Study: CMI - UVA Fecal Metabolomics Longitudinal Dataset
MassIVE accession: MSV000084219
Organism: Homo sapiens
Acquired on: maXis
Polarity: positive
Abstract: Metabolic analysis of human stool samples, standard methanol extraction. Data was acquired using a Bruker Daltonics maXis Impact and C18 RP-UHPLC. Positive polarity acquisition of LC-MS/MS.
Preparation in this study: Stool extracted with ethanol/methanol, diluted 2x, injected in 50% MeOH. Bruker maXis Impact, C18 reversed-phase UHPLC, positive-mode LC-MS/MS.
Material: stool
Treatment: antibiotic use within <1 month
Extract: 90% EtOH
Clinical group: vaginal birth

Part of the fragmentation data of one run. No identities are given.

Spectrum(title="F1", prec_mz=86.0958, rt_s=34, moz=[86.0954,76.9801,77.0234], I=[100,14,2])

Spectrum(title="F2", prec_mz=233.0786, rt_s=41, moz=[233.0776,84.9598,125.9868,105.0324,162.9676,188.1295,162.0103,144.9533,100.0767,102.9658,144.0004,193.0378,197.0150,150.0438,208.9813,137.0599,141.0007,215.1272,94.0786,168.0704,118.9370,125.0919], I=[100,74,42,39,19,18,18,16,16,15,15,13,13,13,12,12,11,11,11,11,11,11])

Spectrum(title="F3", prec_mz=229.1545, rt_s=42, moz=[149.0606,229.1551,105.0313,201.0270,168.9653,219.0181,124.1094,211.0922,168.0062,169.0853,127.0542,144.9650,179.0098,143.0268,148.9073,168.0816,172.0938,222.0723,132.9553,205.0125,164.8973,97.9695], I=[100,63,31,24,17,15,14,14,13,13,13,13,11,11,10,10,10,10,10,10,9,9])

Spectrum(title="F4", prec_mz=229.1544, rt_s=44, moz=[229.1560,149.0599,105.0344,150.0632,143.9948,140.9925,211.0994,175.0355,163.0286,214.1147,84.9586,124.0755,133.0202,204.1638,152.1093,197.0147,150.9894,139.0072,145.9571,191.0233,98.0943,114.0439], I=[100,86,32,20,18,18,18,16,16,15,15,15,15,14,13,13,12,12,12,11,11,11])

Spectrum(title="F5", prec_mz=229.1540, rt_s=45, moz=[149.0596,105.0314,229.1563,84.9586,211.1045,100.0745,181.9862,208.9769,143.0009,168.9816,179.0042,121.0659,114.0573,176.1086,180.0896,153.0873,164.0652,132.0433,106.0291,136.9526,159.9671,199.9608], I=[100,37,34,13,13,13,12,10,9,8,8,8,7,7,7,7,7,6,6,6,6,6])

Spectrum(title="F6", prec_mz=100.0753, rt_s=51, moz=[100.0748,88.0022], I=[100,10])

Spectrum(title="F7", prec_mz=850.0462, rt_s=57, moz=[808.0027,809.0021,675.9913,359.9498,245.9377,319.9284,321.9283,113.9627,155.9867,807.5402,619.4907,208.9632,420.0042,437.9152,597.1547,323.9267,336.8630,523.9592,563.9790,224.9210,225.9259,323.0581], I=[100,27,17,11,10,10,8,7,7,7,6,6,6,6,6,6,6,6,6,6,6,6])

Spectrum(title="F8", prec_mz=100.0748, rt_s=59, moz=[100.0747,88.0220], I=[100,7])

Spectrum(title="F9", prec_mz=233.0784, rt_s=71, moz=[233.0799,84.9589,125.9861,163.0303,144.9575,105.0343,181.0380,192.9957,169.0248,174.9863,207.0555,208.9750,145.0143,170.9784,192.9525,186.0404,175.0994,220.1381,146.9931,162.9661,196.1296,177.9617], I=[100,61,27,18,17,14,13,13,12,11,11,11,10,9,9,9,8,8,8,8,8,7])

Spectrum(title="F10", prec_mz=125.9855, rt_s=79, moz=[84.9593,109.0292,115.0279,102.9744,99.0035,108.9874], I=[100,9,6,6,5,4])

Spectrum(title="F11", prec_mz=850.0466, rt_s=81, moz=[808.0014,809.0007,850.0533,675.9807,416.9268,245.9400,212.9097,207.9209,590.6401,729.9340,372.9808,359.7675,250.9073,319.9389,403.0358,664.9477,163.1215,224.9867,255.9789,388.9843,451.9787,179.0015], I=[100,31,24,13,13,12,11,9,9,8,8,8,7,6,6,6,6,6,6,6,6,5])

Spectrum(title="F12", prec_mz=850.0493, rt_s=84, moz=[808.0042,809.0030,675.9787,245.9367,850.0537,359.9429,398.2046,270.9212,249.8994,662.4640,810.0061,199.9328,245.0113,111.9826,267.9997,370.9727,615.9563,155.9834,425.0121,532.9301,736.0710,212.9120], I=[100,20,15,13,13,6,6,5,5,5,5,4,4,4,4,4,4,4,4,4,4,4])

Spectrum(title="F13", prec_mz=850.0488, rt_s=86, moz=[808.0021,850.0492,809.0160,676.0005,245.9406,212.9122,655.9797,339.9307,543.9604,563.9586,368.9739,165.9424,360.9417,247.9343,163.9793,234.9636,253.9901,256.9541,277.9254,409.9839,695.9893,199.0070], I=[100,13,12,12,12,9,8,6,6,5,5,4,4,4,4,4,4,4,4,4,4,4])

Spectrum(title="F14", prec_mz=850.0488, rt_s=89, moz=[808.0009,245.9376,808.9911,155.9826,247.9288,675.9860,624.0832,250.9141,208.9252,319.9345,563.9620,630.4700,328.9715,381.9526,335.9243,317.9406,347.0172,243.9363,250.0472,299.9168,805.8297,809.0453], I=[100,11,11,7,7,6,6,5,5,5,5,5,5,5,4,4,4,4,4,4,4,4])

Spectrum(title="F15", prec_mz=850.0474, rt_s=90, moz=[807.9999,850.0469,809.0109,675.9728,452.9580,807.8842,317.9323,655.9697,299.9218,388.9921,230.9252,245.9377,469.9819,625.9629,228.9183,234.9846,611.7354,234.9593,381.0127,226.9210,241.0150,431.9491], I=[100,18,16,12,8,8,8,8,8,7,7,7,6,6,6,6,5,5,5,5,5,5])

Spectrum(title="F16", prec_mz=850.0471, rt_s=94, moz=[808.0028,809.0274,543.9617,227.9297,655.9599,850.0515,243.9370,523.9551,254.9689,248.9188,245.9377,236.9517,675.9862,276.9747,676.0818,299.9284,808.9826,246.9284,175.9956,676.9827,693.9999,280.7861], I=[100,16,12,11,10,10,9,9,9,8,8,8,8,7,7,7,7,6,6,6,6,6])

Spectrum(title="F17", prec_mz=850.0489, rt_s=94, moz=[808.0013,809.0023,675.9814,850.0388,167.9356,451.9424,810.0428,500.9920,247.9370,695.9804,232.9210,746.4276,165.9449,228.9112,248.9162,564.9703,344.7767,438.0516,805.6185,807.8833,182.9662,245.9416], I=[100,26,14,13,7,7,6,6,5,5,5,5,5,4,4,4,4,4,4,4,4,4])

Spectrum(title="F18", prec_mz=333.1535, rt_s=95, moz=[149.0593,105.0338,150.0627,151.0742,331.1570,251.1848,122.9665,164.9785,188.9609,77.0380,107.0599,281.1593,295.1287,261.1495,78.0383,179.0063,228.0944,106.0353,199.0268,174.8961,286.7276,88.0722], I=[100,28,13,2,2,2,2,2,2,2,2,2,2,2,2,2,1,1,1,1,1,1])

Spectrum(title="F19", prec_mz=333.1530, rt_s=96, moz=[149.0595,105.0342,150.0637,259.0242,154.0939,151.0645,118.1066,292.9757,95.0849,105.0082,117.9102,143.8794,225.1224,81.0361,287.0124,233.0802,235.0495,291.0483,320.9413,221.1194,313.1266,157.1306], I=[100,26,11,2,2,2,1,1,1,1,1,1,1,1,1,1,1,1,1,1,1,1])

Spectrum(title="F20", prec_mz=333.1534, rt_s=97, moz=[149.0601,105.0332,150.0646,106.0354,164.9099,233.0778,128.0764,101.0572,177.0174,181.0117,289.0996,89.0597,140.0673,146.8651,148.8663,122.0919,238.0560,331.1093,239.0440,256.1205,156.0700], I=[100,25,11,6,2,2,2,1,1,1,1,1,1,1,1,1,1,1,1,1,1])

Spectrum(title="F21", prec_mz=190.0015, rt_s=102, moz=[84.9596,125.9865,102.9697,146.0839,155.1136,136.9503,118.0309,134.9430,116.9649,132.1027,162.9507,126.1629,181.0517,105.0037,131.9938,166.9848,146.0240,173.1297], I=[100,34,18,14,13,10,10,9,9,8,8,7,7,7,6,5,3,3])

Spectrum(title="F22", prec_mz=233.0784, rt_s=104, moz=[233.0808,84.9601,143.9975,125.9886,214.1466,145.0171,181.0382,102.9672,193.0061,162.9684,144.9927,190.9652,209.0687,154.9447,163.0274,86.9745,97.9939,148.9852,182.9994,181.9874,203.9255,177.0090], I=[100,37,27,19,15,13,13,13,13,11,10,10,10,8,8,8,8,8,7,7,7,7])

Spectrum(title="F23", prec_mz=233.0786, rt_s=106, moz=[233.0798,163.0261,162.9703,181.0418,204.0535,214.1447,105.0337,174.9783,143.9948,125.9889,220.0386,84.9594,190.9615,156.0752,162.0065,175.0030,190.9982,197.0138,129.1005,133.1019,155.1036,161.0116], I=[100,26,22,18,17,14,13,13,12,11,11,9,9,9,9,8,8,8,8,8,8,8])

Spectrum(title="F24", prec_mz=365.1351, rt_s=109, moz=[365.1381,243.0960,224.9406,188.0570,164.9829,268.8586,293.1307,329.0796,143.1057,121.1009,227.9185,166.0798,131.0025,174.0791,291.0680,338.9910,150.0542,330.1579,149.0098,174.9010,277.0199,197.0118], I=[100,13,7,7,6,6,6,6,6,6,6,6,5,5,5,5,5,5,5,5,5,4])

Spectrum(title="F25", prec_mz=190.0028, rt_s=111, moz=[84.9593,163.0279,120.9783,133.1023,144.9573,121.0801,166.0669,153.0562,87.9555,188.0968,117.0537,161.0106,100.9920,115.0094,130.9567,125.9637,133.0078,183.0176,144.9835], I=[100,37,32,21,21,15,15,12,11,11,10,10,10,10,10,9,8,7,6])

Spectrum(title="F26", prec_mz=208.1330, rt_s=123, moz=[208.1355,84.9580,149.0610,105.0329,163.0302,136.9543,179.0163,102.0568,106.0359,101.9648,90.9654,185.0261,118.9202,154.9670,103.0484,118.9405,146.9653,178.9190,116.9502,106.9912,149.1014,162.9662], I=[100,45,19,19,17,17,13,11,11,11,10,10,8,8,8,8,8,7,7,6,6,5])

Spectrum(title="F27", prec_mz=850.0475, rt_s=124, moz=[807.9968,809.0083,675.9860,850.0376,543.9601,655.9940,228.9114,395.8395,245.9376,603.5795,807.9030,256.9744,321.9437,372.8519,552.0169,368.9681,762.9155,390.9720,563.9803,219.0277,249.9719,298.9890], I=[100,37,16,12,11,7,7,7,6,6,6,6,6,5,5,5,5,5,5,4,4,4])

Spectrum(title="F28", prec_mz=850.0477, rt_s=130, moz=[808.0016,809.0193,808.0642,675.9740,246.9213,247.9316,227.9370,149.9456,337.1037,491.6740,523.9633,583.9763,274.0737,556.3739,629.4346,217.9598,241.9461,299.9223,175.9937,436.9449,635.8849,98.9784], I=[100,20,10,9,6,6,5,5,5,5,5,5,4,4,4,4,4,4,4,4,4,3])

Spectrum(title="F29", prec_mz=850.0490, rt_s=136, moz=[808.0007,809.0005,675.9891,164.9623,299.9197,245.9385,523.9468,850.0472,451.9541,227.9266,193.9977,663.0206,744.4549,154.9986,246.9244,695.0172,167.9455,289.0760,565.9536,618.5180,757.1937,233.0849], I=[100,27,15,14,11,9,9,9,8,8,7,7,7,6,6,6,6,6,6,6,6,6])

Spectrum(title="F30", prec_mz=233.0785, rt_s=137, moz=[233.0802,84.9582,143.9954,193.0067,125.9845,145.0216,162.0107,155.9777,164.9872,180.9891,115.0787,163.0307,208.9559,116.0690,228.0058,179.0037,179.0301,105.0314,111.9716,148.8195,174.9777,181.0365], I=[100,55,22,19,15,14,14,13,13,12,11,10,9,8,8,8,7,7,7,6,6,6])

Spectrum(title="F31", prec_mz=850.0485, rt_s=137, moz=[808.0018,245.9397,675.9814,246.9190,175.9849,234.9603,809.0073,162.9620,655.9786,111.9784,850.0469,370.8419,451.9677,166.9525,195.9499,358.9323,155.9995,288.8761,460.7527,563.9465,83.1059,228.9177], I=[100,11,11,9,9,9,8,7,6,6,6,6,6,6,6,6,6,6,6,6,5,5])

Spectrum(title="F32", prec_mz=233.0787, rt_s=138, moz=[233.0786,84.9592,181.0350,125.9853,165.0091,163.0236,105.0317,144.0061,116.9606,204.0132,138.9913,192.9622,178.0351,215.0355,82.0702,193.0035,161.0149,187.9800,204.9858,208.9710,118.0863,127.0012], I=[100,25,18,13,9,9,7,6,5,5,5,5,5,5,5,5,5,5,5,5,4,4])

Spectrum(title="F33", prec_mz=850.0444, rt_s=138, moz=[807.9987,809.0099,319.9285,850.0474,245.9380,675.9750,228.9105,342.6651,92.0330,248.9177,299.9486,299.9261,262.9420,303.0203,377.3651,316.0091,693.9951,199.9641,235.0802,400.0788,411.9541,608.0295], I=[100,27,16,15,15,11,9,8,7,7,7,6,6,6,6,5,5,5,5,5,5,5])

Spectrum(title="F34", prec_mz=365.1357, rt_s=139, moz=[365.1397,243.1038,268.1458,264.9330,185.0057,230.9111,313.1078,258.0355,301.0596,337.2031,139.0041,105.0327,149.0207,231.0828,323.2122,217.0028,220.0320,154.0882,190.9954,219.0569,155.8885,319.2009], I=[100,15,6,5,5,5,5,4,4,4,4,4,4,4,4,4,4,3,3,3,3,3])

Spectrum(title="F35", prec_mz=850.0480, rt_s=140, moz=[807.9993,809.0041,675.9757,245.9412,850.0439,227.9251,250.9165,807.8970,532.9749,563.9745,234.9672,226.9992,256.9703,483.8939,543.9594,655.9520,228.9031,299.9319,90.9791,214.9554,300.9223,318.9154], I=[100,22,18,10,8,7,7,6,5,5,5,5,4,4,4,4,4,4,4,4,4,4])

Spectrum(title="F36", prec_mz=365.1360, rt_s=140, moz=[345.2553,140.0716,112.9908,276.0750,337.2016,84.0808,288.9842,147.9903,97.0657,188.9831,363.3247,174.9949,190.9842,167.0195,179.0041,244.9604,274.0086,98.9746,229.1511,334.8512,105.0302,207.0335], I=[100,91,81,81,81,79,79,77,74,72,72,70,70,68,68,64,64,62,55,55,53,53])

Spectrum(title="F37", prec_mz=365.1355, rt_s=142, moz=[365.1397,311.8096,241.0121,99.1177,166.1485,116.9722,259.9939,152.0568,139.0077,80.0497,188.0819,190.9346,270.8637,153.9189,176.0299,233.0753,174.9978,311.9105,313.1219,298.8873,202.9155,239.0471], I=[100,12,11,10,9,8,8,8,8,7,7,7,7,7,7,7,6,6,5,5,5,5])

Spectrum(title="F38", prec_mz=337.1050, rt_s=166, moz=[337.1027,151.0759,207.1038,240.0876,335.1910,335.1631,219.1456,203.0642,137.0580,335.2368,93.0675,151.0431,176.0885,116.0705,184.1085,167.0858,213.0802,301.1238,318.1741,172.1130,194.1618,160.0937], I=[100,7,6,6,6,6,5,5,5,5,4,4,4,4,4,4,4,4,4,4,4,4])

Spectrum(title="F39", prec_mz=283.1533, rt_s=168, moz=[283.1533,180.1002,265.1404,152.0649,134.0960,80.0484,281.1354,193.1379,205.1308,105.0711,247.1316,95.0515,112.0866,95.0861,137.0953,255.1823,86.0566,81.0686,143.0021,229.1156,223.1340,208.1014], I=[100,10,9,8,7,6,5,5,5,4,4,4,4,4,4,4,4,4,4,4,4,4])

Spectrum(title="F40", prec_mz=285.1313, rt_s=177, moz=[285.1310,99.0411,172.0594,249.1464,265.1401,283.1670,128.0699,183.1019,141.0912,239.1701,81.0674,109.0651,121.0894,135.0782,167.1099,266.1406,120.0827,174.0711,107.0840,233.1112,247.1326,115.0399], I=[100,11,8,8,7,7,6,6,6,6,5,5,5,5,5,5,5,5,4,4,4,4])

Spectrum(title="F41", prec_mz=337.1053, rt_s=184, moz=[337.1046,130.0632,176.0695,335.1549,321.2144,290.1877,222.0781,153.0658,79.0554,105.0340,124.0720,293.2243,165.0954,335.2672,322.2182,269.1512,321.1644,153.0910,238.1424,121.0665,86.0956,215.0590], I=[100,21,14,12,11,6,6,5,5,4,4,4,4,4,4,4,4,4,4,4,4,4])

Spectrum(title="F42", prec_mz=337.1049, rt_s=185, moz=[337.1061,176.0713,222.0746,290.1731,335.1955,335.1497,120.0809,130.0667,113.0599,251.0823,151.0470,166.0853,182.0996,321.2214,173.0964,282.1766,163.1079,264.1579,310.1697,109.0991,335.0845,111.0803], I=[100,6,4,4,4,4,3,3,3,3,3,3,3,3,3,3,2,2,2,2,2,2])

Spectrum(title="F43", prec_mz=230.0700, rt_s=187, moz=[105.0332,149.0599,230.0699,215.0222,150.0638,197.0139,160.9913,106.0365,179.0016,207.0530,163.0262,225.0662,77.0379,117.0016,181.0381,145.0176,95.0490,147.9841,100.9925,198.0143,208.0623,161.9897], I=[100,30,28,24,22,19,15,14,13,12,11,11,10,7,6,4,4,3,3,2,2,2])

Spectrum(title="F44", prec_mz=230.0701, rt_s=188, moz=[105.0332,230.0699,197.0123,149.0602,150.0623,179.0013,207.0538,106.0370,160.9905,215.0231,225.0666,77.0381,163.0257,181.0368,145.0187,117.0000,100.9916,95.0474,107.0869,119.0001,212.0918,202.0103], I=[100,27,23,18,17,16,15,13,12,12,9,7,6,6,5,5,5,2,2,2,1,1])

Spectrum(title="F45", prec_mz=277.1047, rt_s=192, moz=[277.1063,175.1361,202.0940,131.0875,175.9615,201.0799,99.0770,120.0650,183.1123,237.1244,133.0756,194.9373,124.0741,95.0579,264.0504,95.0846,132.0589,136.0834,189.0403,259.0885,148.1082,172.1240], I=[100,22,22,20,19,14,13,12,12,12,12,12,11,11,11,11,11,11,11,11,10,10])

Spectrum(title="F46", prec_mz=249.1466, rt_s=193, moz=[172.0724,131.0850,247.0718,151.0495,153.0530,165.0287,111.0112,229.1335,122.0600,146.0858,159.9930,187.0798,225.1049,91.0512,154.1218,217.0859,168.0857,230.1222,117.0930,136.0713,143.0380,212.1277], I=[100,70,69,62,62,56,49,48,47,47,47,46,45,44,44,44,43,43,42,41,41,41])

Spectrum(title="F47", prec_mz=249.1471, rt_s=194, moz=[249.1465,131.0802,111.0799,247.0908,180.0270,133.1024,191.0691,189.1248,182.0718,233.1227,240.0377,202.1072,228.0991,150.0865,211.1162,136.0922,107.0839,92.0433,132.0782,201.0483,84.0796,135.0699], I=[100,25,21,18,16,15,15,14,13,13,13,13,13,12,12,11,11,10,10,10,10,10])

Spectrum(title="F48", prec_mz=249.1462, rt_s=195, moz=[249.1455,208.1119,202.1228,107.0841,99.0780,132.0785,178.0547,173.1326,239.0918,247.0828,148.9328,149.1209,161.0633,167.0921,230.0849,191.1485,163.1140,214.0132,119.0852,159.0336,213.1624,220.1300], I=[100,10,10,7,6,5,5,5,5,5,5,5,5,5,5,4,4,4,4,4,4,4])

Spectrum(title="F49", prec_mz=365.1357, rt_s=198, moz=[365.1395,363.2673,363.1810,151.1142,197.0094,83.0481,319.1837,291.1623,146.0921,165.0926,99.0427,207.0974,267.1612,121.1061,171.1173,239.0960,363.1414,222.1482,81.0710,195.0969,328.2565,329.2245], I=[100,18,16,12,11,11,11,10,10,10,10,10,9,9,9,9,9,9,8,8,8,8])

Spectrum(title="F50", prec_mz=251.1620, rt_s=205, moz=[251.1619,91.0549,234.1875,173.1260,153.0964,130.0754,220.1180,97.1054,123.0380,196.0405,164.1277,217.1217,124.0016,235.0997,202.0743,209.1539,113.0922,160.0756,173.0398,242.1015,175.0652,157.0957], I=[100,23,19,17,16,16,13,13,13,13,12,12,11,11,11,10,10,10,10,10,10,9])

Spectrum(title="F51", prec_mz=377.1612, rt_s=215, moz=[258.1014,179.0007,197.0115,160.9903,197.0835,215.0233,105.0323,206.0887,295.0858,259.0984,260.0969,277.0741,149.0578,117.0010,173.0469,361.2917,313.0927,198.0144,163.0760,375.1814,121.0652,191.0580], I=[100,12,10,10,9,8,8,7,6,4,3,3,3,2,2,2,2,2,2,2,1,1])

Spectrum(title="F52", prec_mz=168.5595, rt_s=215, moz=[105.0330,166.0553,157.0511,131.0070,112.9910,115.0055,149.0166,77.0373,136.0456,151.0248,164.1524,122.9358,128.0601,148.0474,163.0323,164.0352,85.0651,84.0808,144.9639,160.9740,126.0288,114.0415], I=[100,24,18,8,7,6,5,5,5,4,4,4,3,3,3,3,3,3,3,3,2,2])

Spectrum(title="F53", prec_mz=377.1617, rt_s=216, moz=[258.1010,178.9993,197.0122,160.9926,215.0226,149.0625,105.0342,357.2794,277.0767,99.0429,206.0881,135.1144,205.1574,197.0790,318.2102,97.0678,109.1024,117.0018,173.0780,216.0290,181.1609,361.2831], I=[100,20,15,14,13,12,12,7,6,6,6,6,6,5,5,5,4,4,4,4,4,4])

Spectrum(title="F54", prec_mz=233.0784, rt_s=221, moz=[233.0798,128.9902,81.0682,146.0613,103.0550,84.9611,93.0697,121.0619,215.0266,119.0848,115.9667,147.0578,215.1180,194.1084,105.0381,191.0141,149.0026,165.0885,153.0928,155.0881,106.9867,107.0849], I=[100,11,9,9,9,8,8,8,8,7,7,7,7,6,6,6,6,5,5,5,5,5])

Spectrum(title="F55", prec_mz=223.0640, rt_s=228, moz=[209.0124,223.0645,191.0039,207.0334,162.9681,210.0097,105.0325,125.0965,133.0125,176.9901,218.0024,208.0407,77.0362,200.1040,178.9642,211.0897,134.0986,201.0952,204.1772,140.0612,182.1064,193.9907], I=[100,75,73,33,33,22,20,16,15,14,14,13,11,11,11,11,10,10,10,9,9,8])

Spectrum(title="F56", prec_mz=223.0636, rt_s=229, moz=[209.0109,191.0010,223.0660,207.0304,192.9953,99.0831,143.1047,153.0212,210.0144,141.9726,134.0150,138.0511,160.0690,207.1392,205.0806,161.1103,110.0197,177.0903,192.0025,214.0607,177.9755,149.1183], I=[100,88,67,67,22,18,17,16,15,15,15,14,14,14,13,12,12,12,12,12,11,11])

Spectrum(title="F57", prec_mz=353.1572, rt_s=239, moz=[353.1562,167.1059,351.1717,107.0856,81.0690,213.1653,351.2068,119.0859,160.1242,205.1213,261.1846,189.1089,214.0944,95.0853,240.9050,95.0515,290.2052,145.0472,187.1525,138.0932,194.9746,185.0875], I=[100,13,9,9,7,7,7,6,6,6,6,6,5,5,5,5,5,5,5,5,5,5])

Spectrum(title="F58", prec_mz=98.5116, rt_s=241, moz=[96.0089,87.0051,95.0106,96.8547], I=[100,22,22,9])

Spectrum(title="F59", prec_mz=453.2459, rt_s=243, moz=[453.2447,149.0963,451.3612,406.2695,451.2940,145.1028,291.1457,307.1662,399.3282,437.2490,392.1443,205.0808,451.2476,227.1306,450.3151,143.1069,236.1996,282.1977,172.1313,139.1142,242.1315,415.2979], I=[100,16,8,8,8,7,7,7,7,7,6,6,6,6,6,6,6,6,6,5,5,5])

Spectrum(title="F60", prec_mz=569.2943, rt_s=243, moz=[569.2994,567.3408,566.3641,227.1317,338.1743,111.0788,409.1691,221.1467,523.2361,123.0395,81.0722,183.0986,410.1600,411.1653,105.0709,174.1026,567.3069,385.1924,413.1941,167.1051,193.0142,175.0760], I=[100,16,10,10,9,9,8,8,8,8,7,7,7,6,6,6,6,6,6,6,6,6])
